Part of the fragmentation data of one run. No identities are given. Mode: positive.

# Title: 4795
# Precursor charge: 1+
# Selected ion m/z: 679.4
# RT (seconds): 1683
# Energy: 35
mass/charge	int
338.2	450
432.4	469
439.4	1219
463.4	870
482.2	792
501.4	591
503.2	2837
519.5	449
536.9	468
549.2	1385
550.4	1095
556.4	641
589.3	479
601.3	619
616.1	679
631.6	459
633.5	1212
634.5	1003
635.3	578
643.2	1050
643.9	1143
646.3	6674
647.5	2815
654.5	1723
660.6	778
661.2	9999
663.1	464
670.2	497

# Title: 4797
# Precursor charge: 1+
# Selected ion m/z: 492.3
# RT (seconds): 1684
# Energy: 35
mass/charge	int
221.0	442
290.2	342
291.2	512
368.1	263
369.1	275
384.9	235
385.9	2942
387.0	1758
402.0	299
403.0	304
420.1	258
437.1	219
457.4	357
458.2	947
459.1	686
475.3	2568
476.0	9999
476.9	6469

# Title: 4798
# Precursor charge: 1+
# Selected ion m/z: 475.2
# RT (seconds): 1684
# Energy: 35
mass/charge	int
165.0	621
220.3	839
221.0	1931
311.4	608
351.1	1045
369.2	1561
370.5	702
385.1	3242
386.2	1409
387.1	2678
388.4	1102
401.1	649
402.4	1627
403.0	4231
412.3	708
413.3	1175
421.0	1940
430.7	1532
431.4	3147
432.3	4848
433.4	1471
441.4	1529
448.6	742
458.3	4343
459.1	9999
459.9	598
467.7	826
468.4	658

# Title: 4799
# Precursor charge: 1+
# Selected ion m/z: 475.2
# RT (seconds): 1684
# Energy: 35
mass/charge	int
195.5	887
209.3	1192
213.3	1219
245.0	870
285.2	1267
293.9	966
314.7	1272
333.2	849
335.4	1182
353.2	1182
369.6	1289
374.3	1169
384.5	1743
385.4	1280
386.5	2138
388.3	2090
389.3	1659
395.3	920
398.3	947
402.1	1218
430.0	2202
430.7	1227
431.4	9999
432.4	3332
457.6	3615
458.4	7782
459.2	1280
466.9	948

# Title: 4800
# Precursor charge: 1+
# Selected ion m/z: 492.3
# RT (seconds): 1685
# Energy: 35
mass/charge	int
171.3	764
289.1	1499
291.4	202
368.0	548
384.9	654
386.0	2383
387.3	317
401.4	372
402.4	287
403.9	236
405.3	736
412.3	235
419.2	668
420.1	202
435.4	283
446.9	678
448.4	1141
449.5	436
456.8	287
457.9	1177
461.3	220
464.7	321
474.6	1088
475.9	9999
477.3	314

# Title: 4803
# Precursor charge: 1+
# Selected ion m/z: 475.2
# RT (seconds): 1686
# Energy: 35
mass/charge	int
164.8	718
220.9	2252
256.0	361
350.0	759
367.3	604
368.1	2390
369.2	484
383.4	655
384.2	1802
385.8	4912
387.1	772
388.4	1057
395.1	380
401.1	652
401.9	6991
403.1	1382
413.2	366
419.2	777
420.0	2700
421.1	592
430.4	445
431.3	643
432.4	835
433.5	485
440.2	585
457.0	1134
458.0	9999
459.2	2063

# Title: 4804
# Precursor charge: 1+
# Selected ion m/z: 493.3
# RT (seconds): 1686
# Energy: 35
mass/charge	int
171.2	1161
220.8	393
236.2	267
289.1	1095
304.4	220
349.6	266
368.2	514
385.0	566
385.9	2712
387.2	218
401.9	782
404.6	485
405.4	385
419.4	225
420.1	455
435.5	238
436.8	202
446.7	306
447.4	720
448.4	848
449.4	652
456.1	209
457.4	951
458.0	1256
474.4	1146
475.3	3095
476.1	9999

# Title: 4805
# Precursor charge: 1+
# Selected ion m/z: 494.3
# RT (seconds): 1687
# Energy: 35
mass/charge	int
220.9	298
289.0	512
290.2	2878
348.4	203
352.5	217
362.2	366
369.2	212
386.1	552
387.1	1666
391.3	464
392.3	425
403.1	592
405.5	332
406.2	886
420.9	482
435.6	279
436.4	730
441.0	309
448.5	1177
449.4	1664
450.4	715
451.5	229
457.7	381
458.9	1798
466.5	275
475.4	1027
476.7	9999
485.1	299

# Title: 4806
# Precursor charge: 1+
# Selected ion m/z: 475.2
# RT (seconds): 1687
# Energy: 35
mass/charge	int
220.3	1017
221.1	877
237.1	685
256.0	766
336.0	1098
342.5	1503
350.2	692
355.1	853
356.0	745
367.9	1029
379.3	814
384.1	1501
385.9	2807
388.3	9999
395.2	1162
401.3	769
402.1	2612
412.8	1202
419.7	1027
431.3	5507
432.5	1492
433.3	711
440.5	1262
453.9	970
457.6	2710
458.3	5234
459.4	1050
467.3	2184

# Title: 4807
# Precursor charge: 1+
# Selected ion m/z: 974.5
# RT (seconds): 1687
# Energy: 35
mass/charge	int
375.5	568
395.4	704
411.2	948
413.3	680
421.6	1247
439.1	2158
457.4	9999
503.2	2934
567.2	871
571.7	579
588.3	536
603.1	1478
612.7	604
613.4	833
614.5	1304
615.2	1791
616.8	1291
631.0	1135
631.7	878
632.6	657
643.3	622
649.2	8349
678.9	1950
696.0	1194
771.7	508
825.0	1440
828.1	522
929.7	1136

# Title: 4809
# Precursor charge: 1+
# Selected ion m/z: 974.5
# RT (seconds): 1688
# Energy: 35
mass/charge	int
393.3	504
395.3	434
411.3	568
421.4	701
423.4	374
439.3	2069
456.6	1598
457.2	9999
485.1	868
503.1	3195
567.3	1849
585.2	495
603.0	2905
612.8	951
615.1	2062
631.4	1568
632.9	813
643.3	379
648.4	925
649.1	6371
660.9	619
678.3	460
679.0	1503
696.1	409
763.1	363
780.9	415
807.0	765
824.9	1435

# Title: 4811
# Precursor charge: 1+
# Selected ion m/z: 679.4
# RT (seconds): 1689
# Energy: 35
mass/charge	int
377.3	1008
395.6	649
411.3	541
423.3	779
439.3	3205
441.0	589
457.1	7309
460.2	370
467.4	543
485.2	3054
503.1	9999
549.4	379
588.7	365
597.2	350
601.1	652
601.7	358
615.2	3247
628.4	545
633.3	3064
634.9	853
643.2	1748
645.3	2292
646.3	3315
647.4	644
660.5	3506
661.3	7909
663.0	364
665.0	391

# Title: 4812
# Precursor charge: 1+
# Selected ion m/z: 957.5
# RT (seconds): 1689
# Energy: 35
mass/charge	int
366.3	1056
434.5	428
567.4	568
683.3	1166
771.0	308
815.8	1659
821.8	827
860.5	509
874.7	258
878.4	4253
913.0	1175
924.1	991
939.5	9999
940.1	264
946.4	3169

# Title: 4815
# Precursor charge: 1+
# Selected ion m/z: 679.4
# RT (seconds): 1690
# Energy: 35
mass/charge	int
203.3	383
377.4	662
393.3	257
395.4	537
411.2	537
421.4	278
423.4	1356
439.2	2612
441.1	573
457.2	8002
467.4	338
484.5	443
485.2	2468
503.0	9999
597.1	540
614.7	278
615.3	2459
625.0	303
632.7	276
633.3	1781
643.0	1003
645.4	204
646.4	281
660.5	764
661.1	3720

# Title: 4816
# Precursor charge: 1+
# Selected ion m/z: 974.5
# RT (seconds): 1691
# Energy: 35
mass/charge	int
393.4	599
395.4	596
411.0	667
411.6	504
413.4	761
421.6	656
439.2	1385
456.7	1899
457.4	9999
485.0	1092
503.2	2590
552.8	553
567.2	976
585.2	641
602.9	2340
612.8	828
615.0	1289
631.5	2004
632.8	463
633.5	424
643.3	478
649.0	6528
661.1	1051
678.9	1005
745.1	460
824.7	1534
939.1	445
956.8	557

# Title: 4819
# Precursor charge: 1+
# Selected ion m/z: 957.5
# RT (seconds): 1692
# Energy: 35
mass/charge	int
431.6	4733
443.4	5786
612.7	2153
628.4	3117
658.7	2364
760.6	8637
781.4	3125
789.5	818
790.8	2003
810.8	2756
911.8	9999
912.7	6122
925.6	2612
939.9	3069

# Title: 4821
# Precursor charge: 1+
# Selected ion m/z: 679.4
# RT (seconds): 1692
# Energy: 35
mass/charge	int
203.3	322
377.4	584
395.3	436
411.2	474
421.3	312
423.4	1278
439.2	2553
441.3	591
457.2	8349
467.3	334
484.5	621
485.2	2464
503.0	9999
597.4	395
614.6	292
615.3	2296
633.1	1925
643.0	1020
661.1	4455

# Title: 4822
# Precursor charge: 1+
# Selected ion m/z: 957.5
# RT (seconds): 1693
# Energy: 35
mass/charge	int
524.3	5327
543.6	3142
565.0	3379
662.4	4267
671.2	2009
682.3	1792
701.9	1771
777.6	3484
787.2	9999
808.4	4931
821.9	3454
879.7	1103
920.7	8520
937.9	5351
938.8	5839

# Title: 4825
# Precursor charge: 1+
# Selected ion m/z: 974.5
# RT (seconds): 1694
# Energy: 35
mass/charge	int
411.3	417
413.3	507
421.1	854
439.2	2333
457.3	9999
485.2	1329
503.1	2401
549.1	647
567.2	1307
571.5	401
585.3	496
602.5	609
603.2	1854
613.1	1037
614.4	523
615.3	1655
631.3	1789
632.8	598
639.5	367
649.0	6171
661.8	342
678.8	1431
696.0	345
745.0	399
781.0	568
807.0	666
824.2	492
824.8	1498

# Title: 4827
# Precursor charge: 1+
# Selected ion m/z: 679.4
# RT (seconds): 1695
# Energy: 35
mass/charge	int
203.2	359
377.3	655
393.3	287
395.4	449
411.3	550
423.4	1597
439.3	2707
441.3	517
456.5	682
457.2	7792
467.3	527
485.0	2595
503.0	9999
597.4	393
614.6	486
615.4	2365
632.6	546
633.3	1470
643.2	887
645.4	375
646.4	213
647.3	246
660.6	1182
661.2	3515

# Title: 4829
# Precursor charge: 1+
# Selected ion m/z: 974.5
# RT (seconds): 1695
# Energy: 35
mass/charge	int
375.2	622
393.2	419
395.4	354
411.4	334
421.2	612
439.2	745
455.1	341
456.6	750
457.3	9999
485.2	827
494.9	329
502.4	879
503.2	1793
523.3	433
567.1	1070
603.0	1008
615.2	829
631.2	698
633.1	316
649.0	3466
660.9	633
678.8	672
690.3	671
695.8	317
824.2	1156
825.0	611
938.8	503
956.5	491

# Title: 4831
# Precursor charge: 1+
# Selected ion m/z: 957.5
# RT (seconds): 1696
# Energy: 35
mass/charge	int
309.2	6152
352.3	1247
462.4	3628
485.3	4553
527.2	1243
583.3	7011
612.3	1859
621.2	2673
643.4	3044
717.9	5136
749.7	3237
751.3	1334
752.5	4414
765.3	9999
791.6	1330
792.5	3471
793.3	4306
794.8	2839
836.5	1865
859.0	2003
879.9	2032
894.2	1219
912.8	2088
913.8	3093
923.7	4555
926.3	4170
938.4	2334
939.4	2600

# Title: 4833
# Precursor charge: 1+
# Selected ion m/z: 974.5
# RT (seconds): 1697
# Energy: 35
mass/charge	int
377.4	279
393.3	370
411.3	525
421.3	593
439.3	1473
453.3	309
457.3	9999
471.2	318
485.1	873
503.1	2934
553.1	401
567.1	1594
585.2	356
603.1	1774
612.3	298
612.9	663
615.1	1343
631.4	1020
632.9	682
647.0	378
649.0	5742
660.9	874
679.0	1361
696.2	307
807.0	454
824.8	1351
827.1	803
828.1	370

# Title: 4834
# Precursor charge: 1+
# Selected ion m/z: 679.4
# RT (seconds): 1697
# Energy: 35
mass/charge	int
203.4	743
377.3	668
393.3	754
423.2	1725
439.3	3166
441.4	702
456.6	1224
457.4	6962
467.3	707
484.4	756
485.0	1543
502.6	1490
503.2	8027
549.4	991
550.4	723
556.2	1050
600.4	612
601.4	813
615.2	3112
628.4	810
629.2	737
633.1	5317
642.9	669
645.3	6396
646.4	9999
647.3	3332
660.6	2450
661.2	9159

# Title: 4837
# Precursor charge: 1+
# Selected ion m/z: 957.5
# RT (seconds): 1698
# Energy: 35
mass/charge	int
273.3	3061
376.2	2071
509.5	2213
573.5	6064
607.4	4279
635.3	3630
655.7	2318
660.1	2055
662.1	2224
674.7	5248
679.7	1863
712.6	3349
771.4	6220
781.2	5727
797.0	2688
801.5	2966
825.2	4465
869.0	2145
895.8	1258
906.5	2059
912.6	9999
913.5	1496
916.9	2619
925.1	4841
934.3	8246
938.8	6865
939.6	3125
940.5	2802

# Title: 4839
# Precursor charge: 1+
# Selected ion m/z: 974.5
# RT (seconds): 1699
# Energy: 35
mass/charge	int
421.4	709
439.3	1599
453.3	1616
454.4	497
457.2	9999
471.3	2064
472.3	578
485.3	669
503.1	3115
567.2	1350
603.2	1826
613.1	686
615.0	1505
629.2	1941
631.3	1313
632.9	931
635.0	934
647.0	2374
648.6	2311
649.2	3769
664.9	599
678.4	453
679.1	1017
811.1	467
824.4	511
825.2	640
827.1	5766
828.2	1958

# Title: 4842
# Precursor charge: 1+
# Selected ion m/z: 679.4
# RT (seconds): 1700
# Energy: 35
mass/charge	int
299.4	523
395.3	545
423.4	1177
439.3	1050
457.2	3100
482.4	525
485.1	1299
503.2	3591
549.1	576
550.3	928
551.4	947
552.2	467
554.5	600
556.3	535
581.3	495
601.3	1428
615.4	1437
627.7	829
628.4	1509
629.6	718
633.2	1496
634.9	833
643.0	979
645.3	5502
646.4	8070
647.3	3689
660.2	2325
661.3	9999

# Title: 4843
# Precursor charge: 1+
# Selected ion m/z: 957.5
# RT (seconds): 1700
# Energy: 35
mass/charge	int
388.1	5746
408.5	1650
454.7	1671
558.0	4677
573.3	2099
630.3	1452
649.6	4367
673.6	4931
679.7	1335
680.6	1777
701.5	5566
721.6	4543
738.5	4326
744.8	2048
780.7	1422
781.4	1031
795.1	1637
809.5	3791
819.0	1272
830.8	3496
879.9	1035
911.6	1867
912.7	6655
925.4	4680
926.3	2834
938.4	2451
939.6	9999
941.0	6650

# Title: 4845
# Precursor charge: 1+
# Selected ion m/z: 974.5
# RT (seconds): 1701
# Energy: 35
mass/charge	int
439.3	1082
441.5	557
453.3	2954
454.3	854
457.2	6757
471.2	3366
472.3	659
485.0	626
503.1	1859
567.3	970
603.1	1337
611.4	802
613.0	583
615.1	1033
629.2	3481
630.3	910
631.4	911
635.0	1527
646.4	922
647.0	3564
648.0	1135
649.1	3581
665.1	779
678.6	724
811.0	922
824.9	599
827.1	9999
828.1	2971

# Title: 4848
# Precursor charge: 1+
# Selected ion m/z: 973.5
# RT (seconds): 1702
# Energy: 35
mass/charge	int
365.3	740
435.3	1050
441.4	768
453.7	895
471.0	743
500.1	852
511.5	986
525.7	1006
607.6	1000
629.2	2734
660.4	896
687.6	3310
688.5	836
690.4	2505
691.5	1799
692.6	2558
693.3	1835
793.8	920
797.5	1604
821.5	1069
822.8	1457
827.0	9999
852.3	953
919.7	732
928.6	1669
929.4	2195
954.5	1217
955.8	1791

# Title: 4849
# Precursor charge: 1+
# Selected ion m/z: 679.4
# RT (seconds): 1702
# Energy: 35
mass/charge	int
379.8	516
423.4	1251
439.2	1452
457.3	2546
476.5	856
477.5	680
485.1	1305
502.5	572
503.1	2815
517.5	709
521.3	532
539.4	742
549.4	579
556.2	576
591.4	653
601.6	553
602.7	760
614.9	1518
615.7	1235
627.8	1008
633.2	1943
634.4	1196
642.8	687
645.4	2323
646.4	7089
647.4	2776
660.7	5864
661.4	9999

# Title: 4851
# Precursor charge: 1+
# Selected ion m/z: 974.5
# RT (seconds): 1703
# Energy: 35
mass/charge	int
435.4	668
439.3	1134
453.4	3012
454.5	716
457.2	7074
471.2	3540
472.3	729
485.2	748
503.0	2424
567.1	1484
603.1	1761
611.3	1071
612.8	867
615.1	1048
629.2	3247
630.2	773
631.5	1282
633.0	910
635.1	1333
646.9	4253
648.1	1454
649.1	3457
664.9	812
678.9	913
792.9	595
810.9	902
827.1	9999
828.1	3208

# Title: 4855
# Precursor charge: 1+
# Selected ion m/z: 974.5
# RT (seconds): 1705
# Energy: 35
mass/charge	int
385.1	861
457.1	3388
457.8	904
472.4	1026
612.9	936
616.3	1143
623.3	1589
629.3	1073
631.9	1781
649.1	1725
655.3	2639
696.1	1307
719.5	931
806.6	898
822.9	3108
823.6	9999
824.5	1730
828.4	1113
830.6	1088
841.9	1002
895.5	1185
927.6	2143
929.4	841
930.5	1112
935.1	2087
940.0	1789
956.6	5366
957.4	2157

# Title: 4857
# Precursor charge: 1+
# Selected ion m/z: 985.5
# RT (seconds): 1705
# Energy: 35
mass/charge	int
307.0	1122
439.1	1102
457.3	3034
465.2	1542
503.1	2239
615.0	1249
635.2	1075
661.0	1568
679.0	1833
745.1	2002
763.1	2715
773.2	5844
790.4	1420
791.0	9999
807.5	2007
808.4	1900
809.1	5004
833.3	1711
834.5	1404
836.5	1706
837.5	1443
838.3	1409
921.3	1338
931.1	1334
938.8	1369
949.1	4155
965.7	1411
966.9	8359

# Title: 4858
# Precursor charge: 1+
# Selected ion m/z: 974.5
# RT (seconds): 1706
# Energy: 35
mass/charge	int
441.3	2210
454.6	1620
457.2	6967
472.6	2412
501.9	1484
513.2	2363
567.3	2414
649.0	5688
656.8	1123
660.6	1194
682.4	1105
690.1	1487
691.7	1365
718.6	1671
727.1	1488
768.3	2259
777.3	1361
780.7	1825
823.5	9999
824.6	3728
828.1	6493
829.3	1338
886.8	2146
929.2	7543
937.4	1640
943.3	1797
955.8	5839
956.8	2270

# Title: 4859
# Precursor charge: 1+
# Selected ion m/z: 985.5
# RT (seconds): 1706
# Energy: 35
mass/charge	int
427.3	3293
436.8	2063
507.3	1800
529.4	3242
587.4	2405
603.6	1792
615.1	2507
638.4	2295
677.5	2844
679.6	4963
680.8	2964
697.0	3950
736.0	2001
783.7	1776
819.6	3723
839.6	2531
867.6	1914
888.8	4487
908.9	3012
923.0	3261
924.1	9999
925.0	4450
940.5	3847
941.5	5219
950.4	4355
964.7	1900
967.5	2585
968.6	1903

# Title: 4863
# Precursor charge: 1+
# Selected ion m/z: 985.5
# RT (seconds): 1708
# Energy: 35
mass/charge	int
439.4	1074
447.0	984
457.4	1941
464.9	1236
503.1	2834
614.7	1155
633.0	862
660.7	1206
661.3	974
673.7	943
678.8	2138
727.0	1093
744.8	1933
762.9	2452
773.1	4296
791.0	9999
807.5	1124
809.0	5517
920.7	963
921.4	1363
922.6	1400
923.6	1234
930.7	1124
939.9	1092
948.8	2697
949.4	1066
965.5	969
966.9	5371

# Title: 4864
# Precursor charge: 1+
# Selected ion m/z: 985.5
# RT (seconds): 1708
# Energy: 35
mass/charge	int
493.2	1864
537.6	1029
576.8	1423
629.8	1615
646.9	1034
668.8	1003
673.5	5551
674.5	2129
675.8	1102
676.6	2132
678.7	2873
679.6	7621
680.6	4809
718.6	1515
802.7	3542
838.6	1134
839.4	1616
841.0	1412
883.6	2314
897.6	1382
899.3	1020
922.6	2496
923.7	9999
924.6	4091
941.4	2428
950.0	2881
967.6	1008
968.5	3264

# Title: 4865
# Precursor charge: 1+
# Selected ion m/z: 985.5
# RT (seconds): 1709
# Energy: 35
mass/charge	int
444.5	3430
510.7	3364
585.5	1861
667.8	2351
674.0	1683
675.7	3308
678.6	7958
679.7	8456
680.7	4326
703.7	3520
709.4	3569
800.2	1869
804.7	2663
805.8	2372
808.4	2868
810.3	2695
822.4	3159
825.8	1694
840.3	1697
841.7	4104
897.4	1997
922.4	2617
924.6	9999
925.5	8783
932.5	2350
942.6	4885
968.7	6327
969.5	6967

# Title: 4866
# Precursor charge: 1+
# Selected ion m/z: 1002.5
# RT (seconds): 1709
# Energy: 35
mass/charge	int
383.0	1667
427.4	2355
547.4	1733
548.5	2405
685.4	1648
688.2	3757
689.9	3950
714.8	1612
723.5	2058
782.4	1582
816.0	2795
820.5	2203
825.5	9999
826.4	3440
833.1	1866
834.6	2536
877.3	2054
939.3	9774
940.3	4980
941.4	5239
942.5	6825
956.0	3420
957.4	5673
958.4	2325
965.8	1680
982.8	2612
983.9	3413
984.6	1870

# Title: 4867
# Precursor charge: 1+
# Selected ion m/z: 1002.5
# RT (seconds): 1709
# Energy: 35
mass/charge	int
337.0	4650
418.2	3603
473.2	4794
539.1	4514
549.6	4174
633.7	6249
644.6	2939
686.9	3029
689.3	2658
694.5	2641
763.7	2627
785.5	3833
826.7	3188
827.6	5942
836.3	3037
851.5	2524
914.8	8202
917.6	2573
940.5	5458
941.6	7187
942.7	5019
943.5	9999
957.8	4440
959.5	5107
968.1	3000
984.5	5112
985.7	2915
987.1	2776

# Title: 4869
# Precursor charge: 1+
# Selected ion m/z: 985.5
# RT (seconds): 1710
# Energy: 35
mass/charge	int
439.4	1738
457.3	3093
465.0	2556
483.0	1261
503.1	3078
661.2	1610
673.5	2236
674.4	1219
676.4	2025
677.6	2973
678.6	3830
679.6	3374
744.8	1650
763.3	1899
773.3	6376
791.2	9999
809.1	5371
920.9	1853
921.6	2486
922.6	4528
923.6	4384
924.6	2071
930.9	1367
938.5	1471
940.9	1369
948.9	4096
965.3	1371
966.8	7060

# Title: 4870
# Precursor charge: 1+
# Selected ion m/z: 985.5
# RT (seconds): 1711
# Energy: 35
mass/charge	int
506.3	774
512.2	715
520.1	904
534.1	1208
624.6	1081
673.5	5009
674.5	2378
675.9	1016
677.1	1022
678.7	4440
679.6	8529
680.5	1503
686.2	687
720.6	853
793.9	1097
823.5	1036
825.6	1127
881.4	854
895.9	810
908.1	905
922.9	2756
923.6	8398
924.4	9999
926.4	1658
938.6	720
941.7	659
967.9	2080
968.8	994

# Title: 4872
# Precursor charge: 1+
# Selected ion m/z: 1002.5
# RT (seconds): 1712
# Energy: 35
mass/charge	int
422.1	3469
439.3	2456
536.4	2439
547.2	3527
548.5	3598
633.7	2636
635.4	2968
689.8	5952
690.7	2267
693.6	2307
768.5	2622
808.5	2619
816.6	2330
819.6	2546
825.5	4716
826.5	8998
834.4	2573
878.7	2937
914.5	2274
938.6	5151
939.9	5068
940.6	8349
941.4	2907
942.3	2241
943.1	3806
967.0	3025
982.3	4619
984.5	9999

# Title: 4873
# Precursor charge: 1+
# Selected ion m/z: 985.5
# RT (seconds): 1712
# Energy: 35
mass/charge	int
453.4	807
483.4	757
511.3	834
513.3	1734
520.2	766
549.3	826
674.5	1774
675.6	1229
677.5	912
679.3	1878
680.6	1334
681.6	827
682.9	1953
709.4	953
779.2	762
801.6	1847
811.4	1124
823.6	887
824.6	953
841.4	744
844.9	2322
859.1	961
885.5	815
912.6	1146
924.5	4382
925.6	9999
942.3	2312
969.3	1304

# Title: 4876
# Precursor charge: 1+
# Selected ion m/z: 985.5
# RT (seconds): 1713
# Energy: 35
mass/charge	int
303.4	1001
507.5	2132
585.5	1059
647.8	940
673.0	1341
673.7	3447
674.5	923
676.6	991
677.8	2276
678.5	3811
679.7	8871
699.5	1456
800.3	1583
808.6	1053
817.6	976
819.7	1013
820.7	1587
839.2	872
840.7	1344
878.6	1538
922.4	7695
923.5	9999
925.6	2561
939.5	855
940.6	1432
954.6	1516
966.4	3266
967.6	2683

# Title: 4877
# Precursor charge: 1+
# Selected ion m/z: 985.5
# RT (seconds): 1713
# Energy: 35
mass/charge	int
509.3	1137
673.5	3174
674.4	2051
676.7	1212
677.7	1593
678.6	1846
679.6	4907
680.5	1496
692.6	1039
718.3	1048
817.6	777
821.4	836
825.3	1394
840.6	798
879.0	941
910.6	1454
917.4	1161
922.4	1293
923.7	6659
924.7	9999
925.8	843
941.6	1133
950.2	1485
954.3	970
967.8	2842
968.6	3029
971.0	1267
976.7	1069

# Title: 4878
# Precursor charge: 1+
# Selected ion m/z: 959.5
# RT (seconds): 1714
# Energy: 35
mass/charge	int
380.5	3850
545.7	2888
588.5	2314
598.6	2412
616.1	3816
629.4	1710
656.4	1904
672.2	1770
687.7	3603
717.0	1705
721.6	2226
773.6	2396
792.4	1730
807.3	1677
814.5	3940
815.3	1881
826.9	2020
842.4	2259
874.9	1863
900.5	3576
911.9	2617
913.6	4655
915.3	1969
924.6	1770
938.8	8412
941.6	6288
942.6	9999
943.8	1720

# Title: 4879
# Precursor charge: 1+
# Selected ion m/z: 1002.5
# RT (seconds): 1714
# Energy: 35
mass/charge	int
515.1	2707
541.4	1847
547.5	2973
548.6	3479
663.7	2961
687.5	2267
689.8	9999
690.6	4445
691.6	4543
692.4	3220
693.6	7187
694.8	4174
717.1	2289
799.2	2827
826.6	3369
833.4	2118
840.7	1717
868.3	4055
898.9	2053
912.3	1588
938.0	2118
938.6	8334
939.5	9647
940.7	6489
941.7	3405
942.5	2306
957.4	1680
984.8	4875

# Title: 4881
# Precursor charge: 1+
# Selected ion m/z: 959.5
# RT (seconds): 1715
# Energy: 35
mass/charge	int
403.5	215
421.4	1146
439.3	1743
457.4	3444
578.9	230
579.5	512
597.3	2165
603.2	223
615.2	4028
621.0	1009
632.5	762
633.1	2734
650.4	259
651.2	702
778.7	355
782.9	204
794.9	267
797.1	507
813.2	9999
939.6	205
941.6	221

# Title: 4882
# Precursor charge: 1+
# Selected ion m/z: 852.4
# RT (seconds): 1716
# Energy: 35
mass/charge	int
256.2	2780
257.0	2220
310.3	3149
311.2	4287
326.1	3066
327.2	2291
328.2	3186
344.1	2329
345.2	3493
346.1	2209
348.2	2685
351.8	3457
353.1	2154
363.1	2101
368.7	2289
458.2	5131
475.4	7182
476.1	9999
477.1	6718
492.1	4143
494.0	8041
495.1	5322
617.8	2243
806.6	4465
807.4	8803
808.5	2428
833.3	2536
834.5	5595

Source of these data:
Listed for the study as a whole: Medicago truncatula, blank sample
MS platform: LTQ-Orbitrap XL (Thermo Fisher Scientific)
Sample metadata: cultivar: Jemalong A17; tissue: shoot; treatment: 13C-labeled
Dataset: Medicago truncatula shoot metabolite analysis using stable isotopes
